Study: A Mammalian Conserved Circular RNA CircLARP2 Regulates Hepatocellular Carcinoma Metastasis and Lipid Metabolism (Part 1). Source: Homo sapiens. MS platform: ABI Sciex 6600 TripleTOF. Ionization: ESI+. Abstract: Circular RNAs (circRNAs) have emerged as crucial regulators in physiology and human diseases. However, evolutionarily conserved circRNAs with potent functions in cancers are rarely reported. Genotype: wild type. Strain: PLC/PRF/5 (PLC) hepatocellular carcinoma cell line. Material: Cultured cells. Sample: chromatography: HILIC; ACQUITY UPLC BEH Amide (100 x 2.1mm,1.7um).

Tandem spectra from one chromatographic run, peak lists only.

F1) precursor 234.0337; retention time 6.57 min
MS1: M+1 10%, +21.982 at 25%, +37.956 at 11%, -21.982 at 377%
57.030	50
83.055	100
84.040	50
104.995	100
110.070	100
111.035	50
123.056	100
155.068	100
173.084	50

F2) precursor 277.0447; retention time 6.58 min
84.082	100
85.079	100
102.051	100
132.011	100

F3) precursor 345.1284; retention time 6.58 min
84.055	100
138.055	50
156.081	50
163.078	50
225.078	50
226.066	50
304.013	50

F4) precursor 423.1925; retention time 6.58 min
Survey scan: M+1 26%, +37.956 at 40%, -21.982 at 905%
216.020	67
234.033	33
248.111	33
266.104	100
308.124	100
326.147	33

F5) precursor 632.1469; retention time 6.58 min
160.031	25
160.054	25
223.011	25
223.023	50
298.035	50
298.050	75
335.095	25
335.120	25
352.076	25
398.072	25
398.103	75
473.087	50
473.130	100

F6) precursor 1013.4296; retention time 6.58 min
1012.905	20
1013.124	20
1013.272	40
1013.406	80
1013.455	100
1013.562	20
1013.629	20
1013.750	20
1013.876	40
1013.925	40

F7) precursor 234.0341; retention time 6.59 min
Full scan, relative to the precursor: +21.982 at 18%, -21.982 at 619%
56.051	50
59.060	100
69.030	50
72.079	50
72.084	50
84.042	50
84.048	50
86.987	50
111.042	50
123.053	100
155.064	50

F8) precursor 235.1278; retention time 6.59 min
45.929	4
46.067	100
84.045	27
102.053	4
130.047	27
148.062	4

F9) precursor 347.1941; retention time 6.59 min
84.076	100
130.081	100
154.098	100
166.023	100
276.160	100

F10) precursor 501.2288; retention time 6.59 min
70.061	25
127.084	25
207.072	25
242.107	25
260.107	25
260.125	50
289.019	100
299.137	25
311.118	25
377.090	25
414.173	25
501.225	50

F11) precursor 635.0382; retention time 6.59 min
249.045	29
249.068	10
311.004	19
329.011	19
329.018	10
408.942	10
408.979	39
476.130	10
522.984	10
523.013	19
523.035	19
635.045	100

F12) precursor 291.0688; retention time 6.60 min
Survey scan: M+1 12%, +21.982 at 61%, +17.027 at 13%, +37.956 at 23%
84.047	100
116.075	50
141.062	50
187.047	50
273.060	50
